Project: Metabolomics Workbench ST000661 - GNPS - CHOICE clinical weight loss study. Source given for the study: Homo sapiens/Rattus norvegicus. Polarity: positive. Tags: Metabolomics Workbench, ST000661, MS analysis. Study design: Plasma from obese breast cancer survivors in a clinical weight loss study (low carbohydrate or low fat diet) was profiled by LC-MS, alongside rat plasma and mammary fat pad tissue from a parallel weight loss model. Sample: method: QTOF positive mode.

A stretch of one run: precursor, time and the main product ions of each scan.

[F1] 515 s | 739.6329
TOP, over 50%	739.623
HIGH, 20 to 50%	661.484
MID, 5 to 20%	369.361	370.361	654.630
LOW, up to 5%	59.062	59.069

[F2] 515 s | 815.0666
TOP, over 50%	427.011	603.028	621.038	797.053
HIGH, 20 to 50%	815.064
MID, 5 to 20%	184.074	324.910
LOW, up to 5%	445.009

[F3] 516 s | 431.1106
TOP, over 50%	195.036	237.083
HIGH, 20 to 50%	116.969
MID, 5 to 20%	431.114

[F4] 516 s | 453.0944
TOP, over 50%	259.064
HIGH, 20 to 50%	217.018

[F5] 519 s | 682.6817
TOP, over 50%	672.621	682.675
HIGH, 20 to 50%	59.065	619.622
MID, 5 to 20%	59.078	265.276

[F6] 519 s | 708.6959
TOP, over 50%	708.701
HIGH, 20 to 50%	663.471
MID, 5 to 20%	59.064	59.071	548.471	706.412
LOW, up to 5%	184.073

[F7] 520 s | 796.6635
TOP, over 50%	796.668
HIGH, 20 to 50%	523.399
MID, 5 to 20%	184.073	497.380	512.424	530.432	540.450	558.461	577.519	745.514
LOW, up to 5%	184.094	185.119	509.408	512.458	521.451	551.472	736.588	736.634	737.448	737.532	737.578	747.471	747.501	747.606	761.539	763.524	794.048	794.156

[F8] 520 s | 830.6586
TOP, over 50%	195.036
MID, 5 to 20%	116.969	184.073

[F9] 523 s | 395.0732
TOP, over 50%	201.044	395.071
MID, 5 to 20%	98.941	140.986	148.902	195.033	294.005

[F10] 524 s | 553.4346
TOP, over 50%	553.434
MID, 5 to 20%	203.179	205.158	493.039
LOW, up to 5%	243.208

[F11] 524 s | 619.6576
TOP, over 50%	250.254	251.257	264.269	265.272	601.609
MID, 5 to 20%	236.240	237.241	238.250	252.272	253.265	268.267	269.265	282.276	282.290	283.285	369.389	589.611	617.685
LOW, up to 5%	588.595

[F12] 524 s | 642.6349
TOP, over 50%	642.638
MID, 5 to 20%	264.265
LOW, up to 5%	607.575

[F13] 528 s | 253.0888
TOP, over 50%	116.968	195.036
HIGH, 20 to 50%	59.064
MID, 5 to 20%	134.979	253.090

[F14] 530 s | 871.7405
TOP, over 50%	871.740
MID, 5 to 20%	184.071	195.037	856.728
LOW, up to 5%	615.485	615.526

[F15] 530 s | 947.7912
TOP, over 50%	947.797
HIGH, 20 to 50%	503.368
MID, 5 to 20%	469.362
LOW, up to 5%	59.067	672.634	887.562

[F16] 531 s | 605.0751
TOP, over 50%	217.018	411.046
MID, 5 to 20%	587.037	605.069

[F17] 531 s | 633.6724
TOP, over 50%	264.269	265.272
HIGH, 20 to 50%	615.623
MID, 5 to 20%	252.269	253.273	282.279	283.283	603.623
LOW, up to 5%	278.285	631.631

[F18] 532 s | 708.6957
TOP, over 50%	708.695
MID, 5 to 20%	59.064	409.330	411.346	463.378	491.408	519.440	547.469
LOW, up to 5%	264.268	435.351	437.361	465.393	493.429	521.458	575.498	603.532	614.613	632.625	650.638

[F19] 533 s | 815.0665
TOP, over 50%	427.010	603.027	621.039	797.053
HIGH, 20 to 50%	815.063
MID, 5 to 20%	184.073	324.908	445.025	560.984

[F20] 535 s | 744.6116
TOP, over 50%	521.454	744.604
MID, 5 to 20%	161.134	184.075	471.347	473.362	499.377	501.393	521.484	527.401	603.525
LOW, up to 5%	355.061	501.374

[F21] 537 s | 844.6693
TOP, over 50%	195.036	844.669
MID, 5 to 20%	116.969
LOW, up to 5%	184.074	632.631

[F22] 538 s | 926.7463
TOP, over 50%	926.753
MID, 5 to 20%	732.552	909.739
LOW, up to 5%	184.075	185.076	613.487	614.469	615.500	723.545	732.585	866.588	866.621	867.636	868.695	868.731	890.772	908.497	908.757	909.708

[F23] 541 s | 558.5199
TOP, over 50%	558.524
HIGH, 20 to 50%	165.090
MID, 5 to 20%	130.161	165.111
LOW, up to 5%	137.096

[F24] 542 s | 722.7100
TOP, over 50%	722.709
MID, 5 to 20%	59.063	425.365
LOW, up to 5%	251.257	369.344	398.278	423.355	437.358	449.355	451.374	463.372	463.398	477.397	479.401	491.406	505.425	519.438	533.467	535.477	535.492	547.465	561.495	589.520	646.645	664.649	704.680	705.618	720.330

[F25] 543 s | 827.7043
TOP, over 50%	827.708
MID, 5 to 20%	184.074	767.632	809.700
LOW, up to 5%	217.017	241.192	259.208	497.438	549.494	571.473	573.489	577.512	589.503	599.508	633.516	633.551	809.577	809.625	810.645

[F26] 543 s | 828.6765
TOP, over 50%	195.036	769.470
HIGH, 20 to 50%	184.072	634.516	768.615
MID, 5 to 20%	116.970	597.503	645.475	645.511	670.654	697.466	731.572	810.667

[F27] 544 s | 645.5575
TOP, over 50%	369.352	645.553
MID, 5 to 20%	277.207	450.974
LOW, up to 5%	135.118

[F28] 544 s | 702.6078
TOP, over 50%	702.618
MID, 5 to 20%	284.301	634.658
LOW, up to 5%	184.076

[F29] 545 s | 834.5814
TOP, over 50%	834.586
HIGH, 20 to 50%	184.072
MID, 5 to 20%	774.544	775.533
LOW, up to 5%	417.053	535.440	651.542	699.499

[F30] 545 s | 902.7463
TOP, over 50%	902.734
MID, 5 to 20%	184.074	575.507	629.476	843.610
LOW, up to 5%	195.034	237.077	515.372	573.457	573.504	576.499	601.529	603.527	605.472	686.654	867.716	867.733	885.724	899.863

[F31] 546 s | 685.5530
TOP, over 50%	411.350	412.350	439.375	440.379	468.409	495.437	496.445	524.477	685.554
HIGH, 20 to 50%	467.404
MID, 5 to 20%	211.213	317.213	369.354	383.312	384.322	412.397	430.099	438.997	496.482	523.458	523.478	524.444	683.466

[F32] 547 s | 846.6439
TOP, over 50%	195.035	549.489	594.373	846.633
HIGH, 20 to 50%	116.973	184.072	523.366	527.416	549.385	564.461	623.494	829.632
MID, 5 to 20%	161.131	523.496	525.401	563.446	786.612	828.732
LOW, up to 5%	177.044

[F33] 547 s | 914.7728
TOP, over 50%	879.743	914.767
MID, 5 to 20%	597.498	601.515	616.497	617.504
LOW, up to 5%	600.505

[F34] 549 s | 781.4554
TOP, over 50%	781.456
HIGH, 20 to 50%	587.047
MID, 5 to 20%	393.035	407.411	598.476	721.451	779.014
LOW, up to 5%	184.075	262.252	324.930	549.488	587.075	707.487	722.524	743.452	764.641

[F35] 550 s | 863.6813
TOP, over 50%	863.680
HIGH, 20 to 50%	564.468	576.502	590.484
MID, 5 to 20%	547.472	548.473	549.481	563.464	565.486	566.483	575.508	589.479	592.492	618.517	781.551
LOW, up to 5%	59.066	550.492	563.478	563.491	564.494	565.465	571.462	591.490	591.514	592.518	599.419	604.553	617.508	620.532	778.533	800.587	803.476	828.712	828.731	845.702	846.717

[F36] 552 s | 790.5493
TOP, over 50%	772.550	790.559
HIGH, 20 to 50%	184.074	756.554
MID, 5 to 20%	605.547
LOW, up to 5%	359.185	369.343	702.461	754.556	756.586

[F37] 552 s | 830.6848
TOP, over 50%	195.036	519.440	574.489	599.504	813.666
HIGH, 20 to 50%	184.074	521.459	523.471	547.468	551.504	552.512	573.483	601.511	771.498	812.724
MID, 5 to 20%	116.971	259.203	261.220	262.222	313.275	317.248	471.070	517.422	521.484	531.402	549.491	571.466	603.531	627.527	647.505	687.557	688.569	723.329	753.375	813.481	828.084

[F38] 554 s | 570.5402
TOP, over 50%	165.091
HIGH, 20 to 50%	429.375
MID, 5 to 20%	142.162

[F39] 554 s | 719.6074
TOP, over 50%	719.605
MID, 5 to 20%	547.478	663.540	711.568
LOW, up to 5%	59.062

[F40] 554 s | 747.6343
TOP, over 50%	747.629
HIGH, 20 to 50%	474.364	524.475
MID, 5 to 20%	437.360	439.378	491.403	523.458	575.500	687.576
LOW, up to 5%	59.064	59.073	161.129	184.074	463.377	473.371	502.390	502.406	519.436	519.452	523.494	547.497	591.498
